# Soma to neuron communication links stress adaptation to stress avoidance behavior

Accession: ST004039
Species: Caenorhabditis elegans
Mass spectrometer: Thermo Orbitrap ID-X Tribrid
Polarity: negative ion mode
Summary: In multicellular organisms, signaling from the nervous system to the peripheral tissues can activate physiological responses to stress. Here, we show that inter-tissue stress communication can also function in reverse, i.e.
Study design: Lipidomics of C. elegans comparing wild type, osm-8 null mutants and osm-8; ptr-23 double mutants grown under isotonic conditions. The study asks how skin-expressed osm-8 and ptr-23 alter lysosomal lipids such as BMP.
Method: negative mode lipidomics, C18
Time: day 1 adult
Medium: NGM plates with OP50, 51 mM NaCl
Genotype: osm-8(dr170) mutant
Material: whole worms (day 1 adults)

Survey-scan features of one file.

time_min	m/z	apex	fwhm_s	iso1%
10.50	460.2629	3.8e4	15	-
10.53	598.3052	1.4e5	9	45
10.53	467.4466	1.2e5	8	-
10.53	253.1807	4.6e4	78	-
10.53	270.2154	4.0e4	41	-
10.55	700.3235	2.0e5	17	40
10.55	872.5616	6.5e4	18	-
10.55	474.2422	3.9e4	18	-
10.58	776.5226	1.5e5	8	48
10.58	477.3065	5.3e4	35	-
10.58	273.9784	4.7e4	20	-
10.58	483.3687	4.2e4	12	-
10.58	446.2110	4.0e4	9	-
10.58	557.3326	4.0e4	9	-
10.58	804.5302	3.8e4	6	-
10.61	814.5595	7.2e4	11	-
10.61	289.9925	6.1e4	94	-
10.61	445.2802	5.9e4	221	-
10.61	831.5488	5.5e4	12	-
10.61	587.3435	4.1e4	12	-
10.63	529.3015	7.4e4	99	-
10.63	357.2642	5.4e4	52	-
10.63	411.2747	4.0e4	24	-
10.63	579.3018	4.0e4	9	-
10.63	633.3485	3.7e4	11	-
10.66	473.2744	9.9e4	128	-
10.66	301.2171	5.9e4	64	-
10.66	376.2053	4.9e4	35	-
10.66	331.2124	4.7e4	29	-
10.66	561.2550	4.6e4	38	-
10.66	411.2384	4.0e4	30	-
10.68	878.6545	2.1e5	11	48
10.68	795.6462	1.7e5	11	-
10.68	410.3636	8.1e4	9	-
10.68	799.6271	7.4e4	6	-
10.68	473.2023	6.3e4	104	-
10.68	782.6372	5.3e4	6	-
10.68	457.3167	4.5e4	12	-
10.71	798.5277	8.3e4	8	-
10.71	782.5330	7.4e4	11	-
10.71	737.5117	5.1e4	6	-
10.73	794.4946	7.1e4	8	-
10.73	575.2705	4.8e4	67	-
10.76	744.5179	1.8e5	11	52
10.76	785.5324	1.7e5	11	-
10.76	797.6048	6.7e4	6	-
10.76	782.4946	5.9e4	6	-
10.76	257.2396	4.3e4	37	-
10.78	770.5332	2.5e5	9	53
10.78	820.5104	1.2e5	8	-
10.78	664.3964	4.6e4	9	-
10.78	819.5496	4.2e4	8	-
10.78	401.2904	3.6e4	23	-
10.78	373.2592	3.6e4	12	-
10.81	747.5175	2.0e5	12	49
10.81	898.5779	1.8e5	11	56
10.81	281.1394	8.3e4	61	-
10.81	471.3323	4.8e4	47	-
10.83	515.3221	6.7e4	358	-
10.83	507.2807	6.3e4	75	-
10.83	395.3162	5.1e4	174	-
10.83	647.3279	4.5e4	17	-
10.86	371.2071	1.4e5	620	-
10.86	329.1968	1.0e5	184	-
10.86	531.2808	9.7e4	366	-
10.86	323.1498	6.4e4	201	-
10.86	499.3272	5.9e4	40	-
10.86	346.1585	5.7e4	99	-
10.86	376.1690	5.2e4	385	-
10.86	267.1600	4.6e4	72	-
10.86	453.3946	3.8e4	18	-
10.86	474.2856	3.6e4	27	-
10.86	459.1867	3.6e4	20	-
10.88	461.2388	2.3e5	315	-
10.88	433.2438	1.5e5	317	-
10.88	471.2959	6.2e4	108	-
10.88	385.2955	6.0e4	96	-
10.88	393.1762	5.1e4	49	-
10.88	353.3057	4.9e4	90	-
10.88	427.3424	4.9e4	76	-
10.88	339.2172	4.5e4	46	-
10.88	477.1972	4.5e4	33	-
10.88	461.3115	4.0e4	59	-
10.91	419.2282	2.1e5	603	-
10.91	861.5487	1.3e5	9	-
10.91	369.1914	8.9e4	280	-
10.91	321.1917	5.8e4	56	-
10.91	808.5123	5.7e4	21	-
10.91	577.3227	5.4e4	81	-
10.91	409.3319	5.1e4	257	-
10.91	549.3276	4.7e4	40	-
10.91	446.2472	4.7e4	88	-
10.91	357.1186	4.4e4	11	-
10.91	914.5124	4.1e4	8	-
10.94	375.1657	2.6e5	790	-
10.94	840.5744	1.9e5	11	63
10.94	545.2964	6.9e4	195	-
10.94	509.2600	6.5e4	137	-
10.94	607.3330	4.8e4	20	-
10.94	290.1325	4.7e4	55	-
